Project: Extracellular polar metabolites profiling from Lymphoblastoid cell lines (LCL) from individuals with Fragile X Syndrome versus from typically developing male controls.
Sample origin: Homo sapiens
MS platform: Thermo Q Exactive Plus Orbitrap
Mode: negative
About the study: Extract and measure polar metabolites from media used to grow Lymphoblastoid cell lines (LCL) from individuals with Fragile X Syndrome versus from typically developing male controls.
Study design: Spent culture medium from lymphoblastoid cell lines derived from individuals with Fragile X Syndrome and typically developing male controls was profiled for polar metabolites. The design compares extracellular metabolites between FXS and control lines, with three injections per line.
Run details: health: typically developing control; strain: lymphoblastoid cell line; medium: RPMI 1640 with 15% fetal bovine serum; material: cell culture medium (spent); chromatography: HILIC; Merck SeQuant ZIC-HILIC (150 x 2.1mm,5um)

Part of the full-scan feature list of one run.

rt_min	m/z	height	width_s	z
7.05	158.054	5.0e4	12	-
7.05	149.035	4.8e4	17	-
7.05	79.029	4.7e4	7	-
7.07	135.044	2.7e5	24	-
7.07	91.930	5.9e4	22	-
7.07	162.959	5.5e4	7	-
7.07	261.978	5.3e4	12	-
7.10	85.028	2.6e5	9	-
7.10	132.029	1.2e5	20	-
7.10	293.049	5.1e4	13	-
7.12	242.960	9.6e4	12	-
7.12	82.953	8.4e4	85	-
7.12	276.987	5.9e4	12	-
7.13	315.094	1.8e5	9	-
7.15	153.016	9.4e4	12	-
7.15	342.120	8.7e4	13	1
7.15	300.009	6.1e4	7	-
7.15	172.954	5.2e4	7	-
7.17	302.007	7.4e4	7	-
7.17	234.955	6.8e4	9	-
7.17	178.847	5.9e4	7	-
7.17	304.978	1.1e5	10	1
7.19	179.843	1.7e5	7	-
7.19	256.059	7.4e4	15	-
7.19	255.822	7.2e4	6	-
7.19	224.762	6.0e4	4	-
7.19	117.020	5.2e4	7	-
7.20	257.819	6.3e4	5	-
7.22	181.841	1.9e5	9	-
7.22	140.918	1.7e5	16	-
7.22	185.111	8.6e4	13	-
7.22	176.849	6.8e4	7	-
7.22	200.067	6.4e4	10	-
7.22	96.984	6.0e4	6	-
7.24	266.946	2.7e5	9	-
7.24	134.887	2.1e5	9	-
7.24	279.053	7.4e4	14	-
7.24	219.175	5.7e4	13	-
7.24	248.581	4.8e4	7	-
7.24	222.764	4.8e4	9	-
7.24	248.936	4.7e4	4	-
7.27	75.007	4.4e5	29	-
7.27	99.007	4.2e5	16	-
7.27	159.029	2.8e5	14	-
7.27	111.008	2.4e5	17	-
7.27	83.012	2.3e5	16	-
7.27	141.018	2.3e5	16	-
7.27	129.018	2.1e5	20	-
7.27	97.028	2.1e5	17	-
7.27	142.916	2.0e5	17	-
7.27	73.028	1.8e5	24	-
7.27	88.039	1.5e5	105	-
7.27	72.992	1.4e5	17	-
7.27	138.895	1.2e5	19	-
7.27	205.035	1.2e5	13	-
7.27	299.685	1.1e5	11	-
7.27	207.051	7.7e4	9	-
7.27	134.908	7.6e4	6	-
7.27	176.816	6.9e4	7	-
7.27	127.003	6.4e4	10	-
7.27	221.067	6.3e4	6	-
7.27	226.976	6.0e4	7	-
7.27	357.032	5.9e4	11	-
7.27	201.801	5.0e4	7	-
7.27	185.117	4.9e4	6	-
7.29	134.888	3.0e5	13	-
7.29	136.897	2.7e5	32	-
7.29	224.979	9.7e4	11	-
7.29	297.687	9.1e4	12	-
7.29	134.843	8.2e4	6	-
7.29	123.008	7.9e4	11	-
7.29	139.003	7.6e4	13	-
7.29	484.999	6.3e4	9	-
7.29	193.035	6.1e4	14	-
7.29	270.927	6.7e4	11	-
7.29	484.000	5.4e4	14	-
7.31	290.088	4.2e5	13	-
7.31	246.947	3.9e5	10	-
7.31	292.888	1.9e5	10	-
7.31	152.871	9.4e4	27	-
7.31	302.885	7.3e4	6	-
7.31	300.883	7.1e4	9	-
7.31	122.024	4.7e4	10	-
7.31	221.154	4.7e4	4	-
7.32	298.887	3.3e5	10	-
7.32	295.887	1.8e5	13	-
7.32	297.887	1.5e5	9	-
7.32	447.032	4.7e4	13	-
7.34	210.078	2.2e5	10	-
7.34	296.885	2.2e5	10	-
7.34	228.089	2.0e5	3	-
7.34	182.031	1.8e5	20	-
7.34	294.886	1.6e5	10	-
7.34	237.089	1.5e5	5	-
7.34	110.024	1.3e5	33	-
7.34	230.104	1.1e5	7	-
7.34	243.100	1.0e5	4	-
7.34	300.889	9.0e4	14	-
7.34	242.104	8.9e4	6	-
7.34	232.084	8.2e4	4	-
